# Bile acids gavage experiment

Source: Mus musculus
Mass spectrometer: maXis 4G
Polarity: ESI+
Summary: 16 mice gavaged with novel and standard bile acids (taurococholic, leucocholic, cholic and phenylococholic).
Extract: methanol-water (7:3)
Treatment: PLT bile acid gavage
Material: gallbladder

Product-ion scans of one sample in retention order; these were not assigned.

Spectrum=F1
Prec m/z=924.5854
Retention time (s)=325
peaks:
923.0074   7; 922.0085   32; 517.3035   7; 516.2982   28; 500.2999   14; 499.2892   11
498.2868   52; 496.2700   4; 482.2904   14; 481.2796   17; 480.2766   67; 465.2809   7
464.2756   24; 463.2695   33; 462.2649   100; 373.2694   5; 355.2616   7; 337.2501   10

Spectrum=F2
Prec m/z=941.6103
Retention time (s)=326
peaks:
538.2719   14; 534.3276   16; 533.3224   58; 530.3429   11; 518.2996   8; 517.2961   30
516.2966   100; 500.2933   10; 499.2905   25; 498.2894   68; 497.2939   13; 481.2729   11
480.2733   47; 463.2693   17; 462.2678   43; 417.3380   12; 373.2740   23; 355.2589   10

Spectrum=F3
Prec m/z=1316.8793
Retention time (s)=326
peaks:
910.6063   5; 910.5669   4; 909.6056   15; 908.5912   32; 818.5934   3; 503.3065   5
502.2961   10; 501.3082   34; 500.3028   100; 499.2579   4; 498.2894   6; 484.2992   4
483.3004   9; 482.2871   24; 465.2823   7; 464.2822   14; 426.3084   4; 373.2719   10

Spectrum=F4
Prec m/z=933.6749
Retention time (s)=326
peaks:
538.2715   6; 526.3799   11; 524.2841   11; 523.2876   25; 522.2823   87; 510.3695   6
509.3631   31; 508.3621   100; 504.2758   13; 498.2870   9; 491.3552   7; 490.3505   19
472.3409   21; 454.3297   17; 431.3137   11; 426.3195   9; 373.2714   14; 355.2607   19

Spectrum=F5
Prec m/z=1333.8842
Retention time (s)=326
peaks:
930.5806   8; 926.6026   21; 925.5969   38; 924.5861   62; 909.5911   9; 908.6019   20
522.2906   14; 518.3010   19; 517.3040   42; 516.2975   100; 502.2973   9; 501.3131   8
500.3071   33; 499.2867   17; 498.2885   33; 480.2740   12; 462.2567   12; 426.3062   7

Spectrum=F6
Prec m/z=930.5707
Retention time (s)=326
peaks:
524.2861   9; 523.2895   28; 522.2855   100; 509.3658   10; 508.3623   31; 504.2747   14
490.3427   10; 483.2874   12; 482.2812   9; 480.2765   9; 466.2788   8; 465.2786   9
464.2722   11; 463.2683   10; 462.2645   8; 454.3325   10; 431.3102   10; 413.3051   9

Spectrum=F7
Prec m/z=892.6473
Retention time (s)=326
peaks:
489.3188   3; 486.3695   5; 485.3624   30; 484.3613   100; 483.3498   2; 482.3447   3
467.3325   3; 464.2822   2; 450.3284   3; 449.3267   7; 433.3225   3; 432.3161   18
431.3136   67; 414.3086   9; 413.3023   35; 374.2745   3; 373.2727   11; 355.2626   4

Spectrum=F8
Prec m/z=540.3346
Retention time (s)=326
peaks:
538.2510   15; 520.2642   10; 502.2526   30; 486.2976   13; 485.2672   9; 484.2528   32
462.2751   9; 413.2641   19; 395.2556   28; 355.2668   10; 338.2598   9; 337.2479   26
227.1433   9; 209.1248   13; 199.1504   8; 150.0625   17; 148.0065   100; 132.1050   26

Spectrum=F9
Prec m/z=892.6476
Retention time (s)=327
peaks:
489.3091   3; 486.3669   5; 485.3651   34; 484.3614   100; 483.3493   3; 482.3441   6
467.3322   3; 450.3269   2; 449.3238   6; 433.3220   3; 432.3180   18; 431.3132   76
415.3084   3; 414.3062   13; 413.3031   44; 395.2989   2; 373.2707   9; 355.2610   7

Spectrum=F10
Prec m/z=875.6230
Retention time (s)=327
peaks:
470.3576   7; 449.3242   7; 432.3196   33; 431.3147   98; 417.3345   4; 415.3146   7
414.3084   28; 413.3041   100; 411.2767   4; 395.2887   9; 391.2728   3; 375.2763   3
374.2767   14; 373.2723   52; 356.2713   10; 355.2629   44; 245.1518   3; 159.1192   3

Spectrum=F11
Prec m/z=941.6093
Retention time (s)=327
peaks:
538.2755   16; 535.3100   9; 534.3205   15; 533.3232   67; 517.3021   29; 516.2989   93
500.2974   9; 499.2863   34; 498.2869   100; 497.2952   10; 481.2790   17; 480.2773   62
464.2674   12; 463.2753   11; 462.2663   49; 417.3277   14; 373.2790   10; 355.2670   9

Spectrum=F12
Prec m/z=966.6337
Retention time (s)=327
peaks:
560.2587   16; 554.2513   9; 540.3312   30; 539.2841   11; 538.2779   43; 516.2972   8
504.3224   11; 501.3120   14; 500.3044   61; 498.3005   14; 483.2972   15; 482.2907   53
480.2775   13; 466.2888   7; 465.2864   22; 464.2834   100; 462.2611   13; 373.2703   9

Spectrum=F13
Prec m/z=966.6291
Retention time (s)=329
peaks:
560.2561   26; 555.2339   16; 554.2512   24; 541.3364   25; 540.3334   23; 540.2733   17
539.2746   52; 538.2791   100; 522.2828   18; 502.2942   16; 500.3006   43; 498.2829   34
482.2916   55; 480.2689   28; 466.2759   17; 465.2903   32; 464.2792   91; 462.2629   46

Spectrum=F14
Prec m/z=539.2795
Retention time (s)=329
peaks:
520.2645   11; 503.2516   19; 502.2569   27; 486.2561   17; 485.2481   19; 484.2474   45
464.2733   9; 414.2743   11; 413.2700   40; 396.2549   9; 395.2507   39; 355.2682   9
337.2510   10; 319.2562   9; 162.1151   9; 149.0104   13; 148.0069   100; 132.1074   10

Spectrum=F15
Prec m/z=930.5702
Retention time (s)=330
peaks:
524.2831   11; 523.2852   41; 522.2837   100; 508.3551   17; 504.2688   21; 501.3011   10
500.2868   9; 499.2859   12; 486.2564   27; 482.2950   15; 480.2700   12; 465.2786   18
464.2796   26; 463.2631   15; 462.2621   11; 373.2723   12; 355.2702   13; 120.0843   10

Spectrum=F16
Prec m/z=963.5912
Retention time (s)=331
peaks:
560.2654   27; 555.2450   20; 554.2415   69; 540.3338   36; 539.3760   14; 539.2836   33
538.3735   38; 538.2792   99; 516.2952   25; 500.3044   52; 498.2862   48; 482.2916   35
481.2728   14; 480.2760   46; 465.2816   19; 464.2797   100; 463.2658   15; 462.2651   63

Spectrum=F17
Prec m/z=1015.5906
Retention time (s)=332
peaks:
1015.5854   18; 538.2745   17; 522.2879   8; 517.2955   14; 516.3002   36; 501.3146   26
500.3066   63; 499.2873   36; 498.2866   88; 483.3001   11; 482.2893   33; 481.2837   12
480.2778   100; 466.2800   12; 465.2851   21; 464.2781   99; 463.2727   22; 462.2653   69

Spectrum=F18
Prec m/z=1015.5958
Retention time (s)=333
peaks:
1015.6024   17; 538.2845   14; 518.2904   12; 517.2933   12; 516.2995   68; 502.3061   8
501.3032   13; 500.2999   64; 499.2898   19; 498.2874   100; 483.2970   10; 482.2925   61
481.2801   16; 480.2771   97; 465.2886   17; 464.2826   73; 463.2710   32; 462.2626   76

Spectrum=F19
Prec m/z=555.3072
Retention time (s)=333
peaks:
555.3067   61; 536.2337   57; 502.2625   36; 484.2410   36; 475.3378   44; 395.2545   32
333.2002   45; 239.1811   27; 189.1668   30; 148.0067   100; 145.1052   27; 144.1031   49
130.0901   67; 122.0318   33; 121.1071   26; 119.0893   27; 85.0350   40; 79.0593   26

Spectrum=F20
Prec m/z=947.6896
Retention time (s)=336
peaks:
544.3602   4; 540.4014   4; 539.4080   7; 538.2734   14; 524.3835   4; 523.3802   38
522.3771   100; 522.2949   8; 520.3509   3; 505.3706   10; 504.3660   20; 487.3622   9
486.3560   14; 480.2773   4; 469.3496   6; 468.3465   15; 464.2816   6; 462.2612   4

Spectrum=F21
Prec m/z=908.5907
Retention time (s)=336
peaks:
538.2692   7; 502.2899   6; 501.3123   8; 500.3015   38; 484.2928   6; 483.2959   8
482.2932   33; 480.2862   7; 466.2819   11; 465.2851   30; 464.2796   100; 462.2881   5
462.2554   6; 409.2920   5; 374.2765   5; 356.2184   7; 355.2642   5; 288.1215   4

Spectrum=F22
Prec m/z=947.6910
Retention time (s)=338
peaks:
930.6625   2; 544.3659   4; 539.4050   9; 538.2805   5; 524.3843   6; 523.3813   33
522.3778   100; 522.2952   3; 520.3738   2; 506.3736   2; 505.3745   5; 504.3676   28
487.3613   5; 486.3543   19; 484.3596   3; 469.3473   6; 468.3455   13; 464.2814   2

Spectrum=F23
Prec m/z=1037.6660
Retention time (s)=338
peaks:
539.2798   16; 538.2867   38; 523.3858   28; 522.3804   100; 522.2890   20; 520.2753   13
505.3730   13; 504.3713   42; 498.2847   23; 487.3578   13; 486.3611   54; 482.2937   10
481.2789   15; 480.2774   18; 468.3492   23; 464.2730   14; 462.2708   29; 415.3200   17

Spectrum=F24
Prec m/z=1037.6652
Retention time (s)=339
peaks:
544.3539   22; 539.2748   16; 538.2780   43; 523.3755   23; 522.3736   100; 522.2761   16
516.3099   26; 504.3616   68; 501.2979   23; 500.2952   16; 498.2827   18; 487.3516   26
486.3600   52; 480.2771   37; 469.3429   23; 468.3463   40; 464.2671   18; 462.2654   35

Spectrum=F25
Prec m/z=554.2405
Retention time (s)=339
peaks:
554.2423   100; 538.2914   13; 536.2359   27; 520.2592   9; 517.1899   11; 503.2736   9
502.2592   27; 484.2519   14; 457.3335   9; 454.2954   8; 413.2724   18; 395.2580   19
359.2304   9; 337.2585   9; 187.1483   8; 180.1027   8; 177.1615   11; 148.0057   53

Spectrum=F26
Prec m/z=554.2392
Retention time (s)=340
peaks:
554.2452   100; 538.2798   6; 537.2215   7; 536.2428   15; 534.2032   7; 520.2715   6
518.1991   16; 502.2494   14; 485.2531   8; 484.2494   15; 475.3374   12; 457.3352   8
414.2602   7; 413.2672   14; 397.2692   9; 395.2590   24; 148.0045   29; 137.1322   5

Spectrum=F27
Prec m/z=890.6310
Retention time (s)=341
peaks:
487.3051   5; 484.3561   16; 483.3449   17; 482.3459   100; 465.3173   18; 464.2814   5
448.3149   9; 447.3141   19; 431.3075   12; 430.2989   22; 429.2993   70; 413.3006   8
412.2908   12; 411.2879   50; 385.3101   8; 367.2982   10; 355.2686   6; 299.1359   6

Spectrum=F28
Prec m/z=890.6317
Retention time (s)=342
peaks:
498.2880   5; 484.3643   12; 483.3496   31; 482.3455   100; 475.1751   10; 466.3206   6
465.3155   14; 448.3094   6; 447.3078   13; 431.3071   7; 430.3034   22; 429.2973   73
412.2918   13; 411.2901   37; 373.2738   5; 367.2913   8; 337.2487   5; 299.1346   5

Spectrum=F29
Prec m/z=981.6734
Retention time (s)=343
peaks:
578.3423   7; 573.3972   14; 558.3729   10; 557.3662   44; 556.3622   100; 544.2856   5
539.3568   10; 538.3513   24; 521.3473   11; 520.3378   20; 516.2943   5; 502.3258   8
480.2724   10; 465.2890   5; 464.2864   11; 463.2692   5; 462.2622   16; 337.2428   7

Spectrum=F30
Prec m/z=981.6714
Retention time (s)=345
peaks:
573.3907   15; 573.2639   9; 558.3699   9; 557.3660   45; 556.3617   100; 539.3529   13
538.3441   39; 521.3362   9; 520.3375   25; 516.3035   9; 502.3329   19; 500.2996   10
498.2878   22; 482.2896   8; 480.2746   17; 464.2782   28; 462.2660   20; 429.3162   11

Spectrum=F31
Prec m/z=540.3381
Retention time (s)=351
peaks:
538.2644   19; 520.2689   11; 503.2733   13; 502.2549   27; 485.2419   14; 484.2459   24
468.3449   12; 414.2807   10; 413.2592   45; 396.2525   15; 395.2514   18; 379.2948   11
215.1768   14; 201.1672   20; 189.1667   10; 166.0881   11; 149.1347   10; 148.0059   100

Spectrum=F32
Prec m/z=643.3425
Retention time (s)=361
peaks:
643.3382   16; 542.2390   6; 473.3161   3; 469.3246   8; 468.3142   23; 467.3123   100
437.1890   3; 429.3071   3; 317.2448   4; 292.0899   5; 241.1656   3; 226.1269   3
205.1263   5; 151.0744   8; 141.1690   3; 137.1366   3; 133.1039   3; 109.0807   3

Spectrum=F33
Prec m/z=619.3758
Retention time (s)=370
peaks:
619.3833   19; 617.3639   17; 558.0165   39; 540.0064   100; 477.9840   58; 475.9966   17
443.3459   41; 424.3672   14; 415.9677   22; 393.9753   19; 351.9667   16; 321.2457   15
208.0541   16; 205.1188   25; 199.0141   25; 168.0020   18; 135.0046   16; 95.0938   15

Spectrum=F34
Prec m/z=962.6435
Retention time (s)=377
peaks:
544.3241   7; 543.3187   33; 542.3187   100; 542.2590   7; 531.2292   2; 524.2882   2
524.2440   2; 522.2919   5; 484.2397   4; 483.2405   10; 459.3189   2; 337.2777   3
246.0941   3; 184.0689   4; 183.1155   3; 146.9837   2; 123.0797   3; 120.0843   5

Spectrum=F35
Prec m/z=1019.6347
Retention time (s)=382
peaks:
643.2515   3; 591.3298   3; 590.3229   6; 568.3588   3; 567.3229   3; 544.3162   3
543.3432   5; 542.3220   19; 524.2787   3; 522.3410   8; 522.2972   3; 521.3385   18
520.3380   100; 502.3001   3; 483.2541   3; 466.2892   2; 184.0759   8; 104.1112   13

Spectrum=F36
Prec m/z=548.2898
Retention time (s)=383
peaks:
546.3297   2; 545.3422   6; 545.2687   2; 528.3442   2; 505.2339   2; 502.3246   1
281.2321   2; 186.0803   10; 185.0791   23; 184.0742   100; 166.0648   2; 165.0887   2
133.1069   2; 125.0028   2; 107.0953   2; 105.1161   3; 104.1099   17; 86.1041   1

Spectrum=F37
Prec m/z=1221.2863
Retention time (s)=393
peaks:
647.3741   6; 306.0337   5; 301.2952   17; 300.2877   92; 300.2537   6; 283.2785   28
282.2797   100

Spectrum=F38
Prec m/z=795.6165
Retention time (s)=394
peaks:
518.3198   5; 498.3397   5; 497.3397   27; 496.3375   100; 478.3256   4; 459.2486   3
282.2800   4; 185.0747   2; 184.0745   32; 105.1124   2; 104.1104   14; 86.1009   1

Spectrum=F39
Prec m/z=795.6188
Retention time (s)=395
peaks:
658.2567   1; 545.2501   1; 519.3396   2; 518.3234   8; 499.3462   2; 498.3413   7
497.3383   24; 496.3368   100; 496.2772   2; 478.3315   6; 460.2649   2; 459.2452   5
322.2659   1; 186.0780   1; 185.0796   4; 184.0738   34; 104.1108   15; 86.1005   2

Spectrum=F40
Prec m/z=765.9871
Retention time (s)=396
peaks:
764.4694   3; 763.9951   5; 646.3872   3; 627.5317   4; 581.2800   3; 573.3588   3
520.3302   4; 519.3203   34; 518.3210   100; 497.3406   7; 496.3362   9; 478.3189   5
459.2426   10; 337.0967   3; 301.2436   3; 184.0738   14; 164.0050   5; 104.1111   28

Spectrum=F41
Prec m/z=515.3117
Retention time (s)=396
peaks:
464.2800   5; 462.2665   1; 460.2471   8; 459.2448   100; 415.2162   2; 337.2531   1
313.2722   7; 146.9826   7; 105.1143   2; 104.1108   36; 86.1008   2

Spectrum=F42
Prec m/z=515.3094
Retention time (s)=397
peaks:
480.2828   1; 465.2859   5; 464.2820   10; 463.2740   1; 462.2631   4; 460.2467   8
459.2452   100; 415.2312   1; 337.2541   2; 321.2597   1; 319.2382   2; 313.2750   3
208.0651   2; 146.9819   6; 126.0238   2; 109.1091   1; 104.1113   35; 86.1003   2

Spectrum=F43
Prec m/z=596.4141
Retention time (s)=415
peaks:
386.3521   7; 385.3502   13; 368.3321   8; 367.3352   28; 301.2437   7; 259.2042   8
241.1927   21; 227.1464   9; 217.1897   8; 208.0655   8; 205.1906   8; 201.1694   7
187.1496   9; 184.0749   100; 147.1177   9; 141.0207   21; 135.1213   9; 126.0279   7

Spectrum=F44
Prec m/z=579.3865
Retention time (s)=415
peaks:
385.3462   15; 368.3356   7; 367.3338   25; 297.2467   4; 283.2366   7; 257.2276   4
241.1941   9; 227.1814   5; 203.1417   6; 195.0058   9; 193.1932   6; 187.1456   6
185.0788   10; 184.0743   100; 175.1494   5; 141.0205   22; 135.1182   4; 125.1387   5

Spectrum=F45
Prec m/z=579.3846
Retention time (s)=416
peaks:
386.3563   4; 385.3386   7; 368.3383   5; 367.3391   11; 255.2123   7; 241.1889   8
217.1586   7; 213.1631   4; 191.1788   4; 187.1482   5; 184.0738   100; 161.1343   5
161.1206   4; 141.0220   14; 135.1205   9; 121.1049   6; 119.0861   6; 95.0920   5

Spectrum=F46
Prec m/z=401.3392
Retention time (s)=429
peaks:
324.2358   5; 289.1781   5; 283.2631   9; 274.1002   6; 215.1774   8; 207.1475   5
191.1103   15; 187.1491   5; 177.0859   11; 175.0309   5; 173.1298   6; 163.0777   13
162.0732   8; 147.1199   10; 137.0612   100; 109.0690   11; 85.0338   5; 81.0726   6

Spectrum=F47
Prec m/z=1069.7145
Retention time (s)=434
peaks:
1069.7161   27; 548.3579   7; 547.3517   44; 546.3480   100; 538.4023   6; 525.3740   6
524.3766   11; 488.3111   4; 487.2789   11; 305.1902   6; 105.1193   5; 104.1105   49

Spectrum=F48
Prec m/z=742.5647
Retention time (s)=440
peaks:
603.5206   19; 538.3032   5; 496.3456   5; 361.2765   5; 307.2947   5; 247.0128   6
216.1250   5; 209.0792   7; 204.0877   6; 185.0744   6; 184.0752   100; 146.9861   11
137.0918   7

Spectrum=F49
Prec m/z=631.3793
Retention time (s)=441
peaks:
631.3765   12; 613.3682   4; 539.4059   4; 458.3681   4; 457.3526   4; 456.3490   30
455.3453   100; 269.0287   4; 240.0926   4; 220.9998   4; 199.0192   10; 184.0760   14
179.0730   6; 163.0038   7; 152.0791   6; 151.0692   6; 139.0763   4; 121.0987   4

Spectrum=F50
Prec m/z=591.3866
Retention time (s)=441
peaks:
299.1437   10; 299.1151   5; 291.0884   5; 273.0717   8; 248.0939   6; 247.0923   7
217.0872   14; 216.0834   7; 205.1244   13; 192.1145   5; 191.1087   26; 189.0911   5
184.0767   8; 177.0960   9; 175.0755   22; 152.0773   6; 151.0780   100; 141.0225   6

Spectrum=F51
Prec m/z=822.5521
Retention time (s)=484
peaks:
754.5259   7; 720.4301   6; 551.5008   6; 441.1987   5; 433.3379   5; 297.1626   5
239.2445   7; 235.2313   6; 186.0770   14; 185.0744   13; 184.0738   100; 177.1119   9
155.0391   6; 147.1072   6; 145.1082   5; 134.9883   8; 133.0875   7; 103.0818   7

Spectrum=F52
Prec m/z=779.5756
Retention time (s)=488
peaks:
723.4800   6; 638.3707   5; 597.4797   8; 440.3051   5; 416.3268   5; 386.2812   7
385.2683   11; 351.2920   5; 346.2506   5; 289.0095   4; 199.1511   5; 185.0766   9
184.0737   100; 161.1144   5; 146.9839   25; 132.9969   5; 118.0759   5; 103.0796   5

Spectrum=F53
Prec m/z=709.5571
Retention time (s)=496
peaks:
530.9530   6; 529.3922   5; 391.1633   6; 380.2885   12; 379.3051   10; 379.2725   15
354.2680   12; 353.2651   57; 349.2141   9; 205.1237   5; 186.0759   5; 184.0734   100
170.0620   5; 139.0763   8; 135.0031   6; 103.0806   5; 97.0698   6; 86.1019   6

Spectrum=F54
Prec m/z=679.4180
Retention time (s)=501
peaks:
679.4210   54; 677.3891   4; 465.2350   4; 377.1802   4; 358.2311   4; 356.2588   4
349.2068   11; 324.1910   10; 323.1437   6; 252.9137   4; 252.2657   4; 184.0738   100
173.1192   4; 161.0238   4; 154.9760   4; 147.1054   5; 140.0695   4; 125.0031   10

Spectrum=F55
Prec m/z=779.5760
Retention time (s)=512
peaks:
721.4711   6; 600.5054   5; 599.4943   9; 598.4786   8; 577.5093   5; 575.5102   6
387.2882   9; 385.2689   16; 361.2723   5; 294.3162   6; 235.1527   6; 185.0656   5
184.0724   100; 146.9825   19; 133.0905   8; 103.0837   5; 101.0642   5; 89.0672   10

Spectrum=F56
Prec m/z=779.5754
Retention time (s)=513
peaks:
723.4846   5; 721.4847   7; 638.5525   4; 600.4881   4; 597.4863   11; 577.5132   5
385.2744   9; 361.2721   8; 307.2938   5; 305.1766   4; 249.1769   4; 184.0746   100
178.1186   6; 146.9828   29; 145.0915   4; 133.0910   6; 103.0797   7; 89.0672   4

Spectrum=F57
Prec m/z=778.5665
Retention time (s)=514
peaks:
723.4940   10; 721.4944   10; 720.5507   7; 389.2980   8; 387.2888   9; 385.2728   25
361.2750   8; 307.2896   9; 239.2341   7; 205.1415   10; 191.1327   12; 186.0731   7
184.0728   100; 175.1550   8; 147.1016   14; 146.9845   25; 133.0910   10; 89.0657   14

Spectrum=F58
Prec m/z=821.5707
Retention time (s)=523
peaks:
817.5833   4; 753.5586   4; 614.4699   4; 284.0943   4; 265.1990   4; 205.1443   5
202.1203   4; 198.0900   4; 191.1306   7; 184.0744   100; 177.1081   5; 159.1030   5
147.1049   12; 146.9853   7; 135.0082   5; 133.0908   9; 103.0789   3; 101.0671   11

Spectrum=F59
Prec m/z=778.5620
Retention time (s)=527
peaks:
723.4774   14; 721.4807   8; 637.5603   15; 599.5019   11; 597.4882   12; 577.5202   7
386.2867   8; 385.2721   15; 294.3219   8; 185.0803   11; 184.0751   100; 177.1187   8
164.9948   7; 159.1080   7; 147.1048   12; 146.9847   39; 133.0854   10; 121.1085   7

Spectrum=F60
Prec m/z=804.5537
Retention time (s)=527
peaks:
749.5079   16; 747.4916   11; 625.5115   15; 623.4968   9; 250.1758   5; 237.0790   5
222.1520   5; 205.1374   5; 191.1233   8; 185.0812   4; 184.0734   100; 147.1033   9
146.9839   35; 133.0871   16; 117.0959   7; 103.0796   6; 89.0653   11; 86.1015   5
